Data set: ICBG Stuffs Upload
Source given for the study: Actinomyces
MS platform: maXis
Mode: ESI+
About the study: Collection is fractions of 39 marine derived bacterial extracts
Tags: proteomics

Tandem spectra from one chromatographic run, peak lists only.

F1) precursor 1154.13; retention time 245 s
1140.21:185 1029.99:217 1007.98:217 982.47:176 959.58:264 959.07:190 947.02:162 946.59:190 945.99:171 944.98:319 943.98:999 912.61:231 834.50:185 751.37:204 531.25:166 396.19:171 239.09:240 233.12:166 155.85:194 133.99:176 58.90:227 55.15:199

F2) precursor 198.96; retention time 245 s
176.99:536 175.98:307 174.97:793 168.97:279 168.92:246 161.90:329 160.97:312 158.97:486 156.96:999 142.95:318 141.96:273 139.07:279 138.95:514 134.94:246 123.09:279 122.95:262 122.74:240 120.95:636 108.09:290 107.02:240 90.69:234 83.38:268

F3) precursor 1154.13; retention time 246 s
1142.55:339 1104.47:296 1094.48:259 1078.51:376 1026.50:278 1011.07:271 992.54:290 988.70:278 944.96:364 944.09:296 944.00:999 930.89:382 596.26:278 578.32:259 477.14:259 396.19:253 353.22:284 326.19:278 284.15:308 235.09:271 169.10:271 155.07:302

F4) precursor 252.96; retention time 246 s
252.95:297 238.91:237 236.96:280 234.95:999 224.93:185 218.93:194 218.44:207 217.94:185 216.94:310 204.93:228 198.93:461 184.91:198 182.42:202 180.31:224 174.99:280 155.92:245 140.06:181 124.34:254 115.97:194 100.64:228 97.81:181 46.64:245

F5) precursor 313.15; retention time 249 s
312.93:265 299.18:248 297.89:238 296.91:227 294.92:265 286.91:254 274.90:313 270.92:335 250.85:227 239.42:275 234.94:238 225.91:232 203.92:243 200.08:302 174.90:232 156.90:243 146.07:270 121.08:373 120.08:999 103.05:270 67.04:216 57.65:232

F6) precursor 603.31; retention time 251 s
533.30:383 435.21:352 433.21:754 420.17:320 416.83:320 366.14:358 360.17:452 321.19:339 304.63:364 296.13:327 264.14:792 263.14:999 226.08:333 213.10:346 201.61:333 191.39:352 188.01:346 171.11:308 171.07:358 143.38:308 143.12:320 143.08:647

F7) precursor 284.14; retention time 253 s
269.92:309 261.93:256 244.95:303 236.89:214 234.96:288 233.90:277 218.96:230 213.91:251 206.89:209 200.93:235 195.01:303 192.94:230 182.05:241 164.02:204 162.40:282 159.09:230 146.05:267 138.02:235 132.09:230 130.06:999 107.05:288 65.22:256

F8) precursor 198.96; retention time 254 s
176.98:430 176.89:218 175.01:223 174.97:999 158.97:446 158.55:213 156.96:994 145.74:213 145.47:234 140.96:298 139.95:282 138.95:632 134.96:351 125.01:218 122.97:234 122.95:733 120.98:213 120.95:250 106.99:266 98.73:218 59.92:260 52.23:229

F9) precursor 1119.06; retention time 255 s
1087.48:280 992.51:260 959.65:322 949.84:349 945.00:342 921.60:260 910.92:329 829.97:322 824.15:410 794.50:356 775.81:329 599.82:329 516.28:342 495.27:274 385.06:274 381.20:280 302.16:329 263.09:301 226.06:335 199.05:342 198.11:267 198.05:999

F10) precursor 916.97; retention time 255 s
916.97:385 909.93:281 865.90:276 789.99:999 677.98:982 612.34:264 609.33:333 600.32:270 587.76:281 440.11:344 394.21:258 364.62:299 338.19:270 321.95:287 313.11:264 274.13:276 274.08:321 186.80:281 169.12:287 155.08:270 148.76:293 147.08:293

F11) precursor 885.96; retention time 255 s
837.46:285 759.25:307 672.85:313 652.32:302 627.00:373 618.82:379 618.33:478 473.76:296 437.21:280 432.64:291 423.21:565 422.20:999 419.77:324 370.07:280 365.18:577 337.18:944 254.17:285 184.11:302 171.08:280 155.09:285 127.09:291 92.47:280

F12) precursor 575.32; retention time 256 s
537.11:357 465.50:390 405.21:337 400.70:357 334.39:417 329.87:370 323.65:337 322.11:344 288.13:417 283.13:351 264.17:476 264.14:490 263.14:999 194.99:370 171.09:364 170.06:357 157.11:351 155.08:390 147.81:417 129.11:344 127.08:589 116.07:397

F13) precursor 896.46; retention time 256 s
896.45:999 888.34:718 877.89:746 837.43:647 812.46:676 794.69:718 738.60:915 656.96:732 628.30:605 624.06:605 569.72:619 485.70:802 454.25:760 365.16:633 325.15:703 320.16:577 277.16:661 266.11:619 188.34:591 188.10:647 171.08:760 63.50:788

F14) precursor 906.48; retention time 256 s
904.94:438 904.46:534 903.46:329 866.78:335 859.40:322 828.35:349 686.61:356 605.18:438 535.27:370 486.21:342 422.20:999 365.18:479 340.17:410 308.01:329 306.73:424 291.13:383 266.11:356 264.04:349 189.08:363 187.10:322 176.07:322 171.08:349

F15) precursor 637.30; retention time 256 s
537.35:322 534.79:349 518.78:317 500.30:300 435.22:382 433.21:824 429.16:279 414.83:344 369.62:349 348.07:284 320.15:426 315.23:300 291.14:268 289.09:295 265.20:268 264.15:475 263.14:999 181.10:268 171.07:328 131.08:262 120.09:268 101.07:289

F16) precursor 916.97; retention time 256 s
916.95:552 913.42:363 910.45:419 888.93:342 840.81:342 807.74:377 789.98:999 765.36:433 724.24:370 709.34:342 677.98:824 657.96:335 608.76:349 601.85:335 565.96:818 321.94:342 317.93:454 297.19:398 266.12:356 212.92:370 197.10:335 183.07:356

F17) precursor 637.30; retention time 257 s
544.78:164 496.19:161 492.99:192 488.72:161 484.78:170 434.21:250 433.21:520 416.17:156 333.10:159 322.17:250 320.16:203 307.00:170 286.14:164 263.14:999 171.07:431 155.08:178 151.09:181 143.08:390 128.09:223 127.09:228 121.09:153 120.08:242

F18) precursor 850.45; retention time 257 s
842.91:317 808.01:429 699.98:282 669.56:317 608.74:282 601.78:317 583.30:388 582.80:694 507.32:270 455.22:270 423.20:529 422.20:999 365.19:829 353.23:353 337.19:611 303.46:329 266.11:405 182.15:311 176.01:276 169.13:317 169.07:335 158.97:282

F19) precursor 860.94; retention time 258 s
860.93:999 826.41:395 812.90:472 808.41:372 778.35:348 760.90:379 755.38:348 685.27:348 660.76:356 658.42:395 395.22:364 372.18:372 370.17:372 337.19:526 327.12:356 313.14:348 292.13:387 278.11:441 268.13:697 169.14:418 156.08:410 151.08:348

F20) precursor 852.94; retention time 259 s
852.94:999 851.38:287 808.00:359 642.03:276 627.72:281 446.10:281 423.22:281 422.20:596 394.20:292 353.21:292 337.19:375 331.21:292 306.18:276 267.14:304 266.11:364 205.10:370 171.07:331 169.15:265 161.47:265 143.08:292 116.07:304 91.09:337

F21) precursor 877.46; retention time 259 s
821.45:397 711.71:337 673.14:318 611.34:377 610.83:681 609.34:357 508.24:324 423.21:311 422.21:999 394.14:344 366.17:337 337.19:417 326.08:450 325.18:337 297.19:423 244.13:331 192.09:417 171.08:357 169.10:351 159.08:357 155.09:351 81.74:331

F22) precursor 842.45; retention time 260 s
751.41:322 750.44:322 611.18:297 575.31:901 574.79:468 507.28:439 423.20:663 422.20:999 418.21:292 366.19:370 365.18:424 338.20:288 337.23:292 337.18:653 278.11:341 276.12:292 266.11:643 254.15:419 183.15:580 171.08:317 169.13:482 58.83:351

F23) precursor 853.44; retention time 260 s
853.44:999 811.37:270 798.61:270 786.81:287 750.43:299 656.55:270 614.31:287 610.78:276 604.73:281 559.27:322 537.28:270 522.10:276 481.26:327 478.22:368 407.28:264 365.16:299 250.15:276 249.14:258 172.93:379 169.13:253 156.08:287 149.08:253

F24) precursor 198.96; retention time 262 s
196.90:246 194.95:328 174.98:726 158.97:677 157.97:426 156.96:999 156.04:284 140.96:300 139.96:262 138.99:246 138.95:415 136.81:251 134.95:240 123.95:240 123.08:279 122.95:519 116.97:240 110.98:289 100.18:268 72.34:246 51.26:246 47.82:339

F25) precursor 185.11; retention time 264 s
180.91:228 174.98:217 161.95:326 158.96:239 143.96:293 142.99:543 138.96:342 134.94:223 134.48:310 133.98:999 128.94:315 124.98:358 121.98:244 120.96:228 116.93:326 115.97:608 103.19:266 97.98:223 97.96:250 88.96:348 56.26:195 45.21:239

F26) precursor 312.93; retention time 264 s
301.90:354 297.91:372 296.91:599 294.91:736 287.90:418 276.90:672 274.90:445 273.88:445 270.42:436 261.88:418 258.90:999 253.83:536 217.38:409 216.89:572 206.93:436 206.89:536 193.07:400 171.03:390 156.88:372 142.78:445 140.91:390 119.38:436

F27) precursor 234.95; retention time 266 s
234.95:999 234.92:405 218.93:270 218.45:216 217.96:297 216.93:711 216.48:351 214.89:243 208.92:297 208.00:324 199.93:198 198.94:873 186.94:171 180.92:315 174.98:288 168.92:324 163.21:270 160.90:333 140.92:450 133.86:441 97.99:315 85.70:405

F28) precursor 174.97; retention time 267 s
174.97:876 158.09:228 157.03:292 156.96:999 154.05:234 144.99:368 142.99:327 138.95:374 126.00:234 120.96:327 117.93:251 116.93:438 113.20:298 112.68:321 111.93:298 106.58:280 103.87:292 97.96:251 97.65:257 81.32:245 69.66:304 65.21:216

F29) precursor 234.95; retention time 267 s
234.95:999 216.92:439 208.93:336 204.95:344 198.93:431 184.93:396 183.93:594 180.93:456 178.94:517 176.90:388 175.83:508 167.91:327 158.93:379 157.95:439 156.97:344 138.96:413 136.94:448 132.91:344 116.93:431 72.76:336 71.83:448 71.66:491

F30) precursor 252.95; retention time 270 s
253.15:192 236.94:188 234.95:999 230.92:199 216.94:284 216.80:192 213.92:192 211.50:265 210.98:188 200.94:192 199.93:177 198.92:284 191.93:251 187.17:214 178.92:273 164.46:188 159.92:188 120.95:184 93.48:199 86.50:229 78.14:192 77.35:221

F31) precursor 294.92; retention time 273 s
290.90:455 276.01:411 272.05:455 260.89:355 258.91:488 234.96:444 234.92:355 229.88:588 225.87:533 224.89:411 218.95:477 212.92:533 189.89:533 176.95:688 162.92:411 158.92:511 157.04:444 154.98:444 140.92:999 119.09:644 112.35:355 102.47:533

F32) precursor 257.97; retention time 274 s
254.95:347 252.94:281 252.74:297 238.60:281 236.93:347 235.95:347 234.94:685 230.95:495 228.40:322 216.92:322 210.91:339 199.90:388 198.92:999 194.91:330 193.12:330 180.93:339 179.30:363 170.01:462 126.93:314 120.96:339 82.61:429 64.47:487

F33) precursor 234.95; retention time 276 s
234.95:999 216.94:747 199.93:374 198.93:764 198.92:391 193.95:382 180.92:426 178.93:382 175.94:504 174.90:426 165.89:321 164.94:443 159.93:374 132.91:443 125.93:356 120.95:408 104.91:313 97.99:391 95.79:304 87.89:400 79.90:400 47.91:339

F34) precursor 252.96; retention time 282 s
252.95:497 248.92:254 239.51:303 234.95:811 230.93:248 218.93:291 217.93:315 216.97:291 216.93:484 214.93:303 208.93:575 200.92:242 198.93:999 194.96:291 190.87:242 181.92:291 170.97:303 167.90:321 161.92:236 158.92:260 136.95:321 120.95:254

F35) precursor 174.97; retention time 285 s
174.97:999 173.14:253 159.25:39 156.96:741 156.74:202 155.02:135 154.95:101 141.61:286 140.96:236 139.96:118 138.96:471 135.00:225 132.99:236 121.94:247 117.93:241 117.82:90 112.99:208 82.29:196 69.88:196

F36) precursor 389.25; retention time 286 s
389.25:999 351.87:194 348.02:309 337.87:273 319.90:302 318.90:237 317.84:194 292.94:352 282.91:323 282.87:216 277.82:381 276.02:288 272.85:158 235.48:316 225.53:244 220.89:273 212.92:237 191.95:273 165.98:244 142.07:129 109.36:137 108.89:251

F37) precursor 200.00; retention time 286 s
194.99:253 189.06:239 176.98:658 175.98:288 174.97:750 168.98:273 158.97:585 156.97:999 154.95:253 152.96:253 152.47:297 141.96:229 140.98:249 140.96:385 139.96:278 138.96:541 123.95:219 106.99:253 91.25:214 81.49:249 76.45:292 52.13:341

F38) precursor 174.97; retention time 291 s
174.98:939 170.96:343 168.92:231 158.97:395 157.97:320 156.96:999 154.99:410 152.98:142 138.97:515 138.95:358 134.94:283 133.98:440 126.22:320 122.95:119 121.02:186 120.95:708 119.94:336 116.93:410 106.96:455 99.86:365 69.36:261 59.30:418

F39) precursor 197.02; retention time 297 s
188.97:248 176.99:237 175.21:243 174.97:999 174.91:215 170.97:270 168.06:215 158.97:232 156.96:536 140.97:260 138.95:773 134.94:210 120.95:469 118.44:315 118.32:348 116.94:237 108.50:232 94.51:237 83.50:226 75.31:243 60.55:221 52.29:215

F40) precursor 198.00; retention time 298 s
192.98:165 184.01:126 176.98:299 175.98:224 174.97:999 168.98:145 167.00:185 158.97:543 156.97:405 154.97:138 152.96:381 140.96:173 138.98:173 138.95:657 134.94:185 122.94:130 120.95:205 116.93:138 116.63:153 115.14:138 89.44:126 55.11:134

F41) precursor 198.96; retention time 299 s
198.94:278 194.98:294 192.98:333 176.98:627 175.97:411 174.98:627 157.96:283 157.17:316 156.97:477 150.07:350 140.96:999 138.96:821 138.96:660 137.90:389 128.93:283 122.95:477 121.94:272 119.02:272 90.57:266 77.63:266 75.36:272 49.29:283

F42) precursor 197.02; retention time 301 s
182.97:288 176.98:539 175.97:190 175.28:190 175.02:190 174.98:588 158.97:362 157.96:472 156.97:999 156.73:184 151.13:264 140.96:882 138.96:595 138.95:631 136.31:288 128.94:202 125.70:233 123.99:386 121.94:190 106.92:215 92.03:251 61.06:202

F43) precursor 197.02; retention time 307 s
192.98:166 186.46:321 176.98:459 175.98:195 174.97:976 165.02:190 158.97:413 157.96:293 156.97:408 152.95:161 149.11:247 148.96:264 141.03:339 140.96:218 139.95:304 139.01:235 138.95:999 136.94:270 134.54:235 122.95:230 120.94:195 72.30:195

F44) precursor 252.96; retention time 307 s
252.95:178 251.20:240 239.93:245 234.95:392 234.24:316 221.93:265 216.94:637 209.97:214 202.51:235 200.40:224 199.92:189 198.93:999 191.95:194 181.95:219 156.97:235 148.79:275 139.97:219 136.44:199 123.75:285 116.94:280 111.08:219 78.64:189

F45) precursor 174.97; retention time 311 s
174.98:422 160.91:281 156.97:535 150.96:274 146.45:338 145.07:232 142.99:98 139.95:338 138.95:999 132.00:281 122.95:274 120.95:274 120.93:91 119.91:338 115.97:253 112.59:331 110.49:345 108.52:267 106.96:352 100.93:197 97.96:520

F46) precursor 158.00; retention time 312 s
152.95:380 142.99:416 134.95:460 134.48:583 134.26:177 133.98:336 133.98:451 125.47:548 124.95:398 120.53:433 116.93:398 115.96:318 115.06:345 107.15:115 106.98:530 106.96:999

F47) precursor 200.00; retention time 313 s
184.98:281 178.99:238 176.98:233 174.98:619 167.12:185 158.97:909 157.95:281 156.98:409 156.96:495 140.96:999 138.96:776 138.95:219 138.19:290 124.95:185 122.95:271 120.96:228 116.93:438 111.27:205 107.09:209 74.19:243 70.39:209 69.11:185

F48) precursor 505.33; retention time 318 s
505.33:999 467.34:254 410.82:231 403.26:243 396.86:254 388.88:248 387.45:375 383.84:254 373.83:364 371.89:231 371.83:283 364.81:260 357.85:254 349.93:283 330.37:243 329.07:254 290.41:289 215.12:237 200.15:289 135.94:260 123.92:260 96.07:341

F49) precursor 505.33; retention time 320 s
505.33:999 489.22:213 462.83:247 457.32:354 446.82:241 414.82:247 412.83:236 408.84:196 408.31:253 408.23:180 389.14:219 362.83:213 359.87:427 352.86:191 329.89:281 328.50:264 320.87:241 318.91:275 312.71:230 236.12:298 215.91:275 141.10:309

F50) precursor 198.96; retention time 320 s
196.00:358 194.99:324 176.97:472 175.97:243 174.97:999 170.95:324 158.96:250 157.97:891 156.97:331 156.96:391 148.94:223 140.96:277 138.95:635 134.94:324 128.96:344 122.95:270 120.95:452 116.93:324 100.64:290 92.16:331 90.42:331 73.75:351

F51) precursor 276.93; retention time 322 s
253.92:414 252.96:484 251.92:404 250.94:404 235.95:999 234.95:797 232.83:394 216.94:888 212.94:424 199.92:383 198.93:928 190.97:424 174.14:373 168.56:394 162.94:434 150.66:363 138.94:383 136.06:434 135.95:434 118.95:363 93.32:494 82.58:464

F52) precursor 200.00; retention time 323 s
192.98:303 184.97:178 181.47:159 176.99:291 174.97:999 158.96:257 157.96:288 156.96:291 140.96:348 139.95:185 138.98:170 138.96:314 136.17:197 127.94:208 123.95:284 122.95:159 120.95:318 118.80:166 94.24:170 67.39:155 52.18:223 48.94:163

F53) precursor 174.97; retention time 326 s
174.97:999 157.97:193 156.96:237 146.45:304 139.95:232 138.97:243 138.95:265 136.94:281 134.98:342 122.95:182 120.95:132 110.71:121 106.06:260 104.01:210 97.98:160 90.84:166 89.95:243 88.96:287 71.66:221 59.58:254

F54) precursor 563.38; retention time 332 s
563.43:185 563.37:999 561.70:138 526.79:116 523.29:119 503.77:170 480.78:110 479.26:119 428.84:129 422.95:145 384.80:116 337.14:145 328.90:116 324.88:154 299.89:116 272.49:116 224.46:173 118.79:145 117.10:113 107.08:141 104.09:201 101.06:163

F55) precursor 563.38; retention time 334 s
563.37:999 559.75:141 548.77:212 514.76:153 511.96:184 507.29:180 494.81:141 491.30:168 486.28:157 476.78:161 429.32:180 426.83:157 388.85:219 388.22:212 379.13:161 362.82:180 336.85:157 326.03:157 189.06:141 179.07:204 136.08:212 75.02:180

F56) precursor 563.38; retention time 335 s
563.37:999 506.83:227 477.03:202 471.46:383 456.27:227 452.81:257 438.24:202 437.98:202 425.33:232 416.86:197 413.23:293 404.33:222 397.11:197 387.24:197 361.39:252 346.87:282 342.82:328 322.87:232 285.85:212 202.11:202 155.06:212 142.28:207

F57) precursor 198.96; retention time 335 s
184.11:144 180.99:156 176.98:369 174.97:245 172.91:177 158.97:237 156.96:999 156.60:173 153.02:185 141.05:180 138.95:658 134.02:169 128.93:205 122.96:160 120.95:136 116.94:156 109.48:140 106.99:160 106.49:169 101.80:189 58.06:193 50.17:156

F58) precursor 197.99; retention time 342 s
176.98:389 174.99:999 174.97:539 158.97:555 158.95:266 156.96:777 150.96:250 141.95:244 141.06:228 140.96:350 138.95:733 138.90:228 122.95:233 120.95:539 116.93:344 116.35:233 114.66:272 79.79:261 72.25:300 64.76:289 53.03:233 51.24:339

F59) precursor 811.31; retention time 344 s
501.73:51 428.14:76 427.14:138 426.18:49 426.14:356 425.14:999 341.04:41 330.93:49 258.04:40 212.53:41

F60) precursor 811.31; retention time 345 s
428.14:73 427.14:150 426.14:217 425.14:999
